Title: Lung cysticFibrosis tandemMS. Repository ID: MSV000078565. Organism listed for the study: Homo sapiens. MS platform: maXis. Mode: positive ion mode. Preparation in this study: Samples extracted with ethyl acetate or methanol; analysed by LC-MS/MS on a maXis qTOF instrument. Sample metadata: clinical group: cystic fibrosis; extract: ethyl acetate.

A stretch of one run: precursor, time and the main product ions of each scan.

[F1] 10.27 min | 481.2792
141.9027 (I=465), 144.0771 (I=586), 209.0439 (I=455), 210.0433 (I=556), 262.9481 (I=495), 299.8978 (I=525), 312.2920 (I=576), 337.2596 (I=444), 360.3076 (I=465), 398.1397 (I=455), 406.1669 (I=475), 413.2608 (I=1000), 414.2742 (I=444), 442.3009 (I=475), 479.1423 (I=434), 479.2250 (I=495), 479.2929 (I=545), 479.3763 (I=576)

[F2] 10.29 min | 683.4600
133.0811 (I=378), 158.9656 (I=409), 221.1341 (I=354), 226.9528 (I=370), 252.8651 (I=425), 265.9602 (I=905), 284.8964 (I=433), 317.2195 (I=417), 327.2582 (I=449), 338.0932 (I=535), 344.1930 (I=441), 363.1873 (I=456), 406.9453 (I=425), 429.4378 (I=417), 613.3408 (I=1000), 643.2938 (I=402), 679.4952 (I=386), 681.4401 (I=567)

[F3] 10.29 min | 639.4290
184.0732 (I=595), 200.1235 (I=747), 209.0440 (I=633), 226.9438 (I=671), 277.1855 (I=721), 283.2500 (I=810), 283.2768 (I=709), 287.1508 (I=646), 301.1429 (I=671), 403.9328 (I=646), 430.9150 (I=620), 503.8579 (I=696), 508.9393 (I=671), 569.3021 (I=1000), 599.5941 (I=848), 608.3705 (I=696), 620.8390 (I=595), 637.2321 (I=924)

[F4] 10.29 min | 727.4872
173.0130 (I=344), 184.0741 (I=1000), 222.1352 (I=358), 226.9476 (I=708), 310.9435 (I=338), 318.9546 (I=364), 321.8676 (I=371), 371.2314 (I=384), 402.9457 (I=344), 436.8743 (I=417), 489.8669 (I=351), 575.9513 (I=344), 667.2018 (I=470), 683.2277 (I=583), 684.2340 (I=364), 685.2185 (I=649), 686.2469 (I=344), 725.5900 (I=391)

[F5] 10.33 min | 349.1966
193.1243 (I=1000), 220.0053 (I=750), 243.8421 (I=982), 266.0348 (I=857), 275.1555 (I=839), 322.2746 (I=786), 331.1639 (I=715), 347.1293 (I=786), 347.2559 (I=768)

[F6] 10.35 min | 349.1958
115.9119 (I=857), 126.0122 (I=794), 129.9848 (I=746), 185.0380 (I=857), 216.9178 (I=556), 347.1233 (I=985), 347.1595 (I=1000), 347.2892 (I=683)

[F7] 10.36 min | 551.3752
109.1008 (I=687), 132.9847 (I=542), 214.0790 (I=1000), 217.1112 (I=735), 230.1137 (I=602), 232.0977 (I=554), 256.9690 (I=554), 280.8910 (I=566), 336.9272 (I=675), 354.8901 (I=663), 357.1875 (I=687), 396.2603 (I=566), 480.2665 (I=566), 481.2560 (I=964), 482.2632 (I=807), 483.3584 (I=626), 527.9827 (I=687), 549.4305 (I=759)

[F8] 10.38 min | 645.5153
226.8835 (I=905), 226.9498 (I=746), 236.9876 (I=762), 239.9030 (I=777), 269.1555 (I=730), 280.0377 (I=841), 287.0829 (I=794), 292.2431 (I=841), 304.1432 (I=873), 304.9764 (I=920), 306.8869 (I=730), 309.2019 (I=1000), 387.1447 (I=730), 440.8998 (I=809), 442.8613 (I=730), 539.3245 (I=746), 626.3178 (I=794), 643.5778 (I=762)

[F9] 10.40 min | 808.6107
133.0992 (I=76), 135.1175 (I=75), 146.9819 (I=147), 158.9669 (I=88), 164.1482 (I=148), 184.0727 (I=1000), 185.0758 (I=187), 226.9504 (I=138), 291.2508 (I=83), 362.9392 (I=92), 381.2912 (I=80), 485.2578 (I=79), 500.8961 (I=76), 601.5230 (I=136), 605.5334 (I=121), 754.8162 (I=78), 804.1171 (I=82), 806.5676 (I=201)

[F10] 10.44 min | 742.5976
109.1007 (I=90), 141.1688 (I=80), 146.9784 (I=218), 184.0720 (I=1000), 185.0744 (I=167), 200.9500 (I=176), 226.9463 (I=122), 297.2744 (I=99), 381.3010 (I=151), 385.2017 (I=82), 472.9043 (I=100), 540.2307 (I=85), 559.4878 (I=85), 578.0580 (I=79), 605.0767 (I=85), 672.6061 (I=82), 683.5042 (I=125), 740.5746 (I=84)

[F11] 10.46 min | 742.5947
122.8541 (I=83), 136.1137 (I=87), 184.0720 (I=1000), 200.9507 (I=141), 201.9567 (I=79), 209.0379 (I=82), 226.9500 (I=87), 259.0715 (I=77), 265.9623 (I=221), 405.2848 (I=83), 427.2425 (I=80), 454.8992 (I=79), 469.9309 (I=79), 472.9107 (I=136), 537.4801 (I=79), 609.4152 (I=88), 683.4894 (I=87), 709.4418 (I=80)

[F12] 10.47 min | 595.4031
155.0656 (I=462), 158.9670 (I=504), 174.0874 (I=588), 203.1289 (I=479), 216.9263 (I=454), 267.1292 (I=512), 324.3239 (I=454), 338.3378 (I=487), 350.1532 (I=563), 387.9907 (I=496), 402.3104 (I=471), 429.1073 (I=538), 458.9435 (I=596), 507.2523 (I=512), 510.2814 (I=479), 525.2910 (I=1000), 592.4678 (I=521), 593.8342 (I=538)

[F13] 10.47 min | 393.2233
127.8815 (I=615), 162.0141 (I=800), 179.8542 (I=1000), 189.0566 (I=785), 222.1615 (I=585), 262.2482 (I=615), 264.2689 (I=785), 277.9507 (I=600), 281.1574 (I=646), 293.9564 (I=800), 312.9389 (I=969), 315.1247 (I=738), 325.0660 (I=738), 349.2789 (I=662), 350.3761 (I=846), 363.3005 (I=800), 377.3622 (I=615), 391.1911 (I=615)

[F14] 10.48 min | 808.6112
98.9855 (I=131), 146.9801 (I=443), 163.8374 (I=129), 184.0731 (I=1000), 185.0768 (I=187), 226.9492 (I=239), 265.9585 (I=189), 537.3535 (I=127), 537.5010 (I=119), 570.7245 (I=119), 586.6903 (I=123), 600.5094 (I=123), 601.5158 (I=137), 625.5184 (I=129), 673.6100 (I=123), 774.4669 (I=121), 778.4917 (I=139), 806.5625 (I=355)

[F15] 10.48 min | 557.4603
126.0277 (I=490), 129.9869 (I=415), 160.9674 (I=538), 196.0408 (I=415), 202.9872 (I=424), 226.9524 (I=1000), 282.8881 (I=434), 288.9230 (I=368), 323.7258 (I=377), 329.0633 (I=500), 371.2193 (I=377), 396.1648 (I=481), 433.2426 (I=406), 461.2650 (I=453), 487.2935 (I=377), 554.3156 (I=566), 555.2939 (I=689), 555.3943 (I=840)

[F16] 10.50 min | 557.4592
121.0613 (I=619), 216.9146 (I=607), 225.8239 (I=583), 275.0447 (I=560), 281.9319 (I=547), 284.2935 (I=572), 285.9077 (I=572), 294.9328 (I=583), 421.2230 (I=547), 427.2960 (I=607), 433.0936 (I=702), 470.9680 (I=679), 485.3369 (I=607), 520.3436 (I=572), 547.3613 (I=679), 554.4450 (I=655), 555.3109 (I=917), 555.3896 (I=1000)

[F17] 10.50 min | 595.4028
158.9670 (I=387), 193.9876 (I=277), 283.1760 (I=283), 315.0224 (I=295), 395.8165 (I=277), 396.8819 (I=399), 400.9070 (I=445), 421.2597 (I=300), 461.0429 (I=289), 469.2402 (I=364), 474.1511 (I=335), 475.4082 (I=283), 498.1483 (I=277), 524.2264 (I=318), 525.2787 (I=1000), 525.3704 (I=306), 591.9402 (I=370), 593.3673 (I=780)

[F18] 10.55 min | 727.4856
129.9939 (I=583), 179.0336 (I=767), 216.0893 (I=553), 265.1724 (I=495), 291.2241 (I=495), 295.1929 (I=534), 339.2941 (I=486), 346.8297 (I=553), 362.9143 (I=534), 430.9108 (I=602), 524.4822 (I=514), 547.3293 (I=505), 557.0815 (I=544), 672.4418 (I=534), 704.4650 (I=612), 706.4202 (I=514), 722.1428 (I=709), 725.4570 (I=1000)

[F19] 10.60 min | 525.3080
158.9747 (I=984), 184.9921 (I=861), 188.9639 (I=800), 223.1356 (I=784), 229.0677 (I=923), 254.1385 (I=831), 265.9538 (I=723), 271.1113 (I=754), 313.1682 (I=954), 325.0808 (I=861), 347.1781 (I=800), 391.9909 (I=923), 455.2650 (I=707), 459.2384 (I=800), 506.2634 (I=800), 515.8521 (I=1000), 522.3976 (I=769), 523.4236 (I=816)

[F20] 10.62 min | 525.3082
155.0708 (I=617), 158.9654 (I=617), 184.9785 (I=617), 189.0924 (I=741), 227.2016 (I=679), 231.0805 (I=617), 237.1074 (I=667), 264.2596 (I=679), 266.2816 (I=642), 302.9305 (I=593), 325.2135 (I=593), 357.0823 (I=630), 481.2612 (I=679), 481.3791 (I=605), 485.3550 (I=926), 522.5948 (I=1000), 522.6568 (I=642), 523.4075 (I=593)

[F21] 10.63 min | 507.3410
121.0991 (I=652), 170.0920 (I=607), 200.0981 (I=573), 226.9468 (I=1000), 265.9797 (I=528), 304.9839 (I=528), 311.2067 (I=618), 371.8372 (I=629), 383.3185 (I=652), 407.2021 (I=618), 448.4393 (I=528), 458.2796 (I=697), 497.8027 (I=629), 504.2849 (I=550), 504.3275 (I=787), 505.1538 (I=854), 505.2989 (I=629), 505.3371 (I=539)

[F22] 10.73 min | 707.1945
223.0639 (I=351), 226.9466 (I=1000), 261.8140 (I=415), 267.9922 (I=333), 282.0481 (I=520), 291.1361 (I=345), 302.2351 (I=368), 369.3443 (I=368), 371.1096 (I=772), 443.9389 (I=333), 445.1218 (I=374), 463.1438 (I=333), 566.8853 (I=544), 667.1699 (I=339), 704.2299 (I=503), 704.5132 (I=357), 704.6418 (I=333), 705.4791 (I=655)

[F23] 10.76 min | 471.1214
116.0529 (I=955), 118.9453 (I=329), 172.1142 (I=1000), 265.9601 (I=891), 268.0962 (I=342), 275.1060 (I=316), 280.8210 (I=387), 286.0357 (I=297), 306.8525 (I=413), 378.4225 (I=348), 427.2781 (I=548), 449.8561 (I=355), 457.5346 (I=413), 468.3003 (I=316), 468.3990 (I=361), 468.7780 (I=374), 469.2855 (I=516), 469.3425 (I=491)

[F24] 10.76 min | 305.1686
201.1944 (I=316), 202.1692 (I=294), 226.0037 (I=316), 227.8529 (I=324), 234.7849 (I=257), 253.9166 (I=441), 277.0299 (I=265), 301.1153 (I=390), 303.1031 (I=1000), 303.1375 (I=412)

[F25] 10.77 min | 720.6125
166.0709 (I=120), 174.9418 (I=100), 184.0727 (I=1000), 185.0771 (I=177), 216.9215 (I=114), 226.9516 (I=193), 259.0879 (I=100), 377.2337 (I=100), 441.2937 (I=159), 447.9012 (I=95), 516.0058 (I=96), 517.2991 (I=91), 545.6970 (I=112), 588.5552 (I=137), 588.6060 (I=93), 656.5745 (I=91), 657.6353 (I=104), 684.4434 (I=91)

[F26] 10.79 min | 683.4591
140.0767 (I=563), 160.9728 (I=534), 165.0879 (I=573), 191.0207 (I=534), 252.2803 (I=602), 274.9643 (I=505), 277.0863 (I=505), 317.2054 (I=544), 402.1396 (I=612), 419.1928 (I=476), 447.9089 (I=563), 461.0097 (I=738), 505.2435 (I=524), 548.9880 (I=486), 679.4842 (I=495), 680.4824 (I=534), 680.5923 (I=476), 681.4080 (I=1000)

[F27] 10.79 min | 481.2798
121.0637 (I=67), 133.0032 (I=91), 167.8499 (I=74), 171.0066 (I=69), 172.0802 (I=87), 278.0177 (I=67), 283.1832 (I=71), 318.3297 (I=70), 329.7139 (I=78), 440.3787 (I=84), 441.2969 (I=1000), 442.2946 (I=287), 464.9222 (I=74), 474.2906 (I=92), 478.2982 (I=80), 478.5811 (I=87), 479.2776 (I=102), 479.3147 (I=74)

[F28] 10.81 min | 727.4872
157.1214 (I=544), 184.0721 (I=421), 226.9518 (I=842), 228.9532 (I=430), 258.1664 (I=430), 273.1855 (I=456), 306.0896 (I=430), 308.8945 (I=430), 311.9370 (I=430), 312.2006 (I=439), 321.2432 (I=491), 327.2149 (I=526), 372.1633 (I=491), 527.8820 (I=491), 642.3476 (I=474), 656.5873 (I=535), 725.4166 (I=1000), 725.5844 (I=597)

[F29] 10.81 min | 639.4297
142.0046 (I=597), 147.9184 (I=585), 165.0188 (I=634), 268.2948 (I=610), 275.0465 (I=768), 310.2982 (I=585), 341.3089 (I=695), 362.9348 (I=878), 371.0856 (I=622), 425.8583 (I=670), 513.2570 (I=610), 529.2313 (I=670), 534.4066 (I=585), 614.7565 (I=829), 625.5172 (I=683), 636.3663 (I=597), 637.3825 (I=1000), 637.4517 (I=597)

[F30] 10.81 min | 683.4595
137.1208 (I=876), 163.1101 (I=671), 209.0411 (I=863), 226.9502 (I=1000), 243.1216 (I=740), 265.9621 (I=836), 273.9193 (I=808), 290.0844 (I=658), 312.6648 (I=658), 327.9315 (I=849), 343.9771 (I=698), 359.2434 (I=685), 390.3224 (I=754), 419.2210 (I=644), 545.9385 (I=740), 593.3212 (I=754), 613.2923 (I=754), 613.3416 (I=726)

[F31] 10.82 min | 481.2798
147.0776 (I=52), 209.0382 (I=51), 217.0994 (I=51), 247.2119 (I=60), 255.1544 (I=50), 265.9569 (I=51), 271.7372 (I=60), 308.9504 (I=51), 315.1604 (I=60), 336.1570 (I=64), 346.0113 (I=63), 432.3284 (I=51), 441.2968 (I=1000), 442.3021 (I=482), 442.4641 (I=52), 443.3023 (I=61), 451.2283 (I=50), 478.3065 (I=50)

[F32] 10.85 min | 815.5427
125.0004 (I=230), 146.9834 (I=668), 184.0719 (I=1000), 291.2345 (I=230), 387.2864 (I=243), 430.9193 (I=257), 467.8051 (I=310), 472.9008 (I=349), 481.2377 (I=270), 503.3760 (I=230), 509.1865 (I=279), 560.5057 (I=226), 811.5858 (I=305), 811.6618 (I=328), 812.6060 (I=420), 812.6697 (I=288), 813.4473 (I=319), 813.6798 (I=296)

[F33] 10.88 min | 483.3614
165.1007 (I=71), 209.0355 (I=73), 219.1123 (I=68), 253.1342 (I=73), 255.0783 (I=71), 352.3650 (I=71), 382.3533 (I=72), 414.2704 (I=68), 419.3476 (I=132), 437.3486 (I=81), 441.2965 (I=841), 442.2974 (I=423), 443.3068 (I=122), 448.7766 (I=72), 469.1874 (I=84), 474.7933 (I=77), 481.2586 (I=1000), 481.4317 (I=75)

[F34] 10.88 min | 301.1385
175.1340 (I=459), 184.8839 (I=1000), 206.8208 (I=490), 206.9696 (I=531), 217.0498 (I=449), 245.0927 (I=449), 256.9309 (I=531), 258.1857 (I=418), 277.1327 (I=418), 283.1689 (I=449), 292.8222 (I=561), 299.1408 (I=582), 299.1852 (I=571), 299.2162 (I=827)

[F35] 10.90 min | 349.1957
129.0543 (I=431), 139.1106 (I=377), 158.9673 (I=423), 177.1222 (I=439), 178.9991 (I=423), 213.0092 (I=339), 213.8667 (I=362), 250.1424 (I=377), 251.1503 (I=331), 259.1168 (I=354), 283.7626 (I=385), 285.7467 (I=408), 295.1212 (I=492), 318.8410 (I=462), 342.7736 (I=346), 347.1324 (I=1000), 347.1683 (I=939), 347.2598 (I=369)

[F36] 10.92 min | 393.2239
144.9383 (I=719), 149.0241 (I=813), 159.9774 (I=625), 197.8981 (I=750), 197.9765 (I=704), 221.8806 (I=594), 266.1943 (I=719), 277.0799 (I=610), 308.9020 (I=1000), 313.1897 (I=875), 335.2135 (I=781), 347.3194 (I=656), 352.9444 (I=735), 390.1815 (I=656), 391.1292 (I=844), 391.1681 (I=813), 391.1823 (I=719), 391.3221 (I=641)

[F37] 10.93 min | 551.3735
100.0854 (I=332), 129.9873 (I=366), 160.9982 (I=412), 184.1031 (I=303), 199.0978 (I=314), 210.0494 (I=354), 232.1193 (I=406), 284.0881 (I=372), 311.2843 (I=349), 329.8190 (I=337), 349.0048 (I=314), 439.5069 (I=320), 469.2094 (I=303), 481.2617 (I=1000), 515.2836 (I=314), 548.3252 (I=320), 548.3553 (I=337), 548.5531 (I=480)

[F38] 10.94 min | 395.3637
126.0456 (I=58), 133.0850 (I=65), 149.0213 (I=66), 158.9651 (I=60), 177.0478 (I=80), 184.0865 (I=81), 226.7398 (I=78), 255.9334 (I=64), 255.9748 (I=56), 258.9820 (I=54), 266.2099 (I=61), 319.8431 (I=54), 327.2327 (I=68), 329.1032 (I=64), 332.0331 (I=89), 354.6950 (I=68), 365.3285 (I=61), 393.2089 (I=1000)

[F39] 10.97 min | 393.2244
95.0838 (I=888), 120.9869 (I=778), 151.1442 (I=1000), 158.9570 (I=794), 159.9669 (I=857), 168.8667 (I=762), 170.1229 (I=984), 171.1364 (I=905), 199.1731 (I=825), 218.9205 (I=825), 249.1801 (I=888), 276.9766 (I=762), 296.2395 (I=920), 309.1181 (I=888), 315.7220 (I=746), 350.2948 (I=746), 366.2264 (I=984), 391.1558 (I=825)

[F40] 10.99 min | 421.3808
127.1492 (I=432), 130.9121 (I=370), 148.9342 (I=383), 149.0225 (I=1000), 150.0288 (I=370), 151.0296 (I=609), 203.0416 (I=356), 216.9203 (I=822), 227.9582 (I=377), 293.1723 (I=438), 353.2634 (I=507), 356.3875 (I=411), 357.1353 (I=418), 387.6626 (I=493), 405.1857 (I=438), 419.1485 (I=356), 419.2748 (I=541), 419.7515 (I=425)

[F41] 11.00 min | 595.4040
113.0575 (I=447), 218.9269 (I=432), 226.9489 (I=493), 276.1269 (I=394), 287.1410 (I=447), 290.2204 (I=417), 294.9301 (I=477), 457.3181 (I=424), 459.8061 (I=394), 469.2566 (I=493), 525.2929 (I=1000), 525.3017 (I=735), 526.2869 (I=417), 529.2183 (I=394), 547.2648 (I=553), 567.2759 (I=500), 578.9973 (I=447), 591.7287 (I=493)

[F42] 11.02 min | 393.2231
129.9894 (I=522), 149.0215 (I=761), 170.0349 (I=354), 192.0393 (I=372), 220.0142 (I=496), 233.1598 (I=407), 287.9064 (I=522), 354.9726 (I=345), 359.8018 (I=442), 390.2203 (I=407), 390.4326 (I=389), 391.1956 (I=1000), 391.2339 (I=629)

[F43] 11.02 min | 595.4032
158.9661 (I=565), 184.1164 (I=359), 235.1996 (I=300), 241.1066 (I=412), 264.2660 (I=335), 401.2542 (I=323), 429.1615 (I=353), 456.3133 (I=506), 456.8369 (I=341), 460.0786 (I=330), 524.6554 (I=318), 524.8103 (I=377), 525.2823 (I=1000), 527.2252 (I=353), 547.2735 (I=312), 548.4330 (I=312), 551.4610 (I=306), 593.3712 (I=359)

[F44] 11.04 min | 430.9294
135.0991 (I=71), 141.1633 (I=114), 149.0223 (I=126), 150.0237 (I=68), 158.9647 (I=183), 171.1391 (I=77), 226.9514 (I=1000), 227.9509 (I=109), 303.0741 (I=75), 307.1974 (I=66), 311.9510 (I=64), 320.8735 (I=85), 343.0496 (I=71), 344.3280 (I=210), 362.9225 (I=106), 415.2454 (I=157), 429.2654 (I=94), 429.3186 (I=188)

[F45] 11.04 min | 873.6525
129.9884 (I=160), 148.0322 (I=120), 217.1111 (I=126), 221.1724 (I=107), 226.9508 (I=130), 278.1899 (I=105), 294.9441 (I=118), 344.1670 (I=126), 441.2915 (I=775), 442.2995 (I=352), 455.3111 (I=1000), 456.3103 (I=278), 494.4391 (I=120), 566.8889 (I=154), 739.2168 (I=120), 742.8863 (I=107), 794.7689 (I=107), 851.0736 (I=128)

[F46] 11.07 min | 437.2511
185.0189 (I=1000), 199.0047 (I=600), 199.1029 (I=893), 211.9562 (I=723), 246.1805 (I=600), 253.1243 (I=908), 255.2336 (I=738), 300.9630 (I=646), 315.2767 (I=846), 321.8601 (I=954), 323.3144 (I=770), 354.9722 (I=754), 366.3139 (I=908), 367.1445 (I=615), 418.3697 (I=554), 434.2223 (I=800), 434.2758 (I=693), 435.1829 (I=615)

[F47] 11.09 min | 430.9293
127.1470 (I=68), 129.9870 (I=86), 139.0025 (I=68), 149.0268 (I=150), 158.9647 (I=191), 177.1167 (I=98), 226.9196 (I=74), 226.9498 (I=1000), 227.9531 (I=127), 273.1262 (I=79), 294.9375 (I=88), 325.0375 (I=68), 360.2508 (I=75), 362.9281 (I=83), 391.2032 (I=70), 428.2221 (I=86), 429.1673 (I=102), 429.3172 (I=230)

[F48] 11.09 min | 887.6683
146.9831 (I=101), 184.0734 (I=115), 186.1356 (I=113), 209.0439 (I=131), 226.9507 (I=181), 298.9681 (I=99), 446.8899 (I=103), 454.4330 (I=123), 455.3127 (I=1000), 456.3182 (I=167), 463.2151 (I=111), 623.3792 (I=113), 632.9078 (I=109), 750.2325 (I=115), 751.2410 (I=103), 752.7795 (I=109), 804.9925 (I=103), 885.6656 (I=119)

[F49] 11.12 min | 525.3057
122.0992 (I=297), 226.9530 (I=277), 247.1997 (I=251), 265.9722 (I=463), 311.6985 (I=241), 322.8716 (I=251), 341.2652 (I=236), 381.2883 (I=266), 387.3022 (I=261), 455.3155 (I=1000), 456.3029 (I=417), 459.2729 (I=226), 479.8878 (I=261), 506.2682 (I=342), 511.4473 (I=241), 522.6013 (I=608), 523.2753 (I=277), 523.3215 (I=447)

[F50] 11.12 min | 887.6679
146.9865 (I=83), 158.9699 (I=88), 216.9268 (I=79), 226.8181 (I=86), 226.9516 (I=136), 278.9706 (I=102), 287.0937 (I=86), 329.1832 (I=94), 341.1733 (I=80), 383.3461 (I=94), 455.3131 (I=1000), 456.3159 (I=253), 601.4717 (I=78), 815.5386 (I=78), 816.5060 (I=181), 816.5941 (I=92), 884.5924 (I=108), 885.6748 (I=102)

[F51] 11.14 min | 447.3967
136.1139 (I=495), 151.0758 (I=715), 158.9671 (I=583), 173.0758 (I=506), 189.1662 (I=528), 226.9456 (I=1000), 226.9677 (I=649), 237.1532 (I=615), 262.9513 (I=682), 294.3354 (I=659), 377.0612 (I=682), 381.3102 (I=879), 399.2480 (I=506), 404.3645 (I=561), 444.3360 (I=583), 444.7477 (I=495), 445.2376 (I=890), 445.3749 (I=659)

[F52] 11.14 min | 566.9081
158.9611 (I=897), 174.0797 (I=353), 226.9529 (I=801), 231.0652 (I=372), 235.1568 (I=404), 283.1729 (I=436), 286.2007 (I=340), 294.9381 (I=737), 314.2039 (I=346), 342.1400 (I=333), 362.9268 (I=1000), 430.9141 (I=711), 431.9138 (I=583), 497.3676 (I=410), 551.4047 (I=461), 563.3484 (I=410), 565.3320 (I=795), 565.3672 (I=481)

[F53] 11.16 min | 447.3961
139.0757 (I=318), 158.9650 (I=332), 166.0553 (I=308), 199.9572 (I=271), 226.9540 (I=439), 241.0785 (I=299), 242.9259 (I=285), 243.9429 (I=290), 262.1097 (I=280), 300.0181 (I=294), 320.8721 (I=262), 337.0656 (I=285), 341.7093 (I=299), 381.2953 (I=1000), 383.3084 (I=262), 442.2945 (I=257), 445.2459 (I=617), 445.3291 (I=365)

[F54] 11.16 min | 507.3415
155.0738 (I=812), 165.0697 (I=887), 210.1180 (I=837), 224.8444 (I=800), 226.9514 (I=800), 227.1953 (I=700), 262.2534 (I=1000), 265.9588 (I=700), 275.1024 (I=750), 289.6912 (I=850), 293.3428 (I=737), 300.9734 (I=800), 303.9073 (I=837), 354.1068 (I=675), 437.2354 (I=950), 495.2708 (I=812), 503.7992 (I=725), 504.8223 (I=662)

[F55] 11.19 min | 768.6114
123.1160 (I=226), 158.9621 (I=372), 184.0714 (I=1000), 200.1853 (I=222), 226.9490 (I=590), 242.9264 (I=215), 384.3083 (I=203), 451.3423 (I=222), 462.3343 (I=211), 498.9060 (I=456), 515.2780 (I=238), 566.8872 (I=245), 578.5327 (I=257), 689.4069 (I=215), 725.5000 (I=207), 765.5315 (I=287), 766.6365 (I=207), 766.7082 (I=583)

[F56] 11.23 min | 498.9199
158.9618 (I=93), 226.9499 (I=1000), 227.9463 (I=126), 265.9596 (I=82), 283.1790 (I=102), 291.2336 (I=86), 319.1279 (I=82), 345.1155 (I=119), 362.9225 (I=235), 430.9295 (I=99), 455.3072 (I=337), 456.3131 (I=149), 458.9378 (I=88), 459.9381 (I=91), 497.2363 (I=160), 497.2482 (I=118), 497.3256 (I=149), 497.3911 (I=91)

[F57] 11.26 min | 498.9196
158.9613 (I=244), 225.7761 (I=118), 226.9505 (I=1000), 227.9481 (I=132), 289.0921 (I=116), 292.9693 (I=124), 333.1541 (I=124), 362.9243 (I=174), 430.9163 (I=168), 455.3121 (I=360), 456.3134 (I=155), 457.3453 (I=240), 496.3710 (I=128), 496.4142 (I=124), 496.8747 (I=120), 497.2282 (I=257), 497.3082 (I=184), 497.3537 (I=132)

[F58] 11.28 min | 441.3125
145.9940 (I=265), 169.0067 (I=344), 172.9478 (I=277), 226.9590 (I=253), 239.7496 (I=319), 265.9605 (I=301), 285.0512 (I=271), 304.9807 (I=253), 306.9051 (I=301), 371.2313 (I=259), 399.2367 (I=271), 404.6973 (I=386), 421.1791 (I=283), 421.3179 (I=398), 438.2357 (I=1000), 439.2170 (I=464), 439.2778 (I=337), 439.7737 (I=313)

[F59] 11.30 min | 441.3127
173.0785 (I=328), 187.0544 (I=405), 209.0671 (I=328), 226.9456 (I=382), 275.1028 (I=344), 285.9620 (I=290), 304.9709 (I=748), 315.1606 (I=290), 324.1776 (I=389), 366.9964 (I=412), 373.1813 (I=473), 414.3270 (I=351), 438.1935 (I=282), 438.2375 (I=1000), 439.1895 (I=389), 439.2372 (I=321), 439.3220 (I=290)

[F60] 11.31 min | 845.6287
95.0858 (I=346), 184.0705 (I=569), 197.9679 (I=366), 226.9491 (I=1000), 263.2386 (I=333), 294.9333 (I=333), 385.2374 (I=373), 430.9110 (I=366), 447.3069 (I=438), 485.3603 (I=340), 503.1214 (I=346), 505.2344 (I=399), 538.5080 (I=333), 678.4243 (I=320), 780.5372 (I=333), 808.0387 (I=353), 843.5090 (I=451), 844.0602 (I=320)
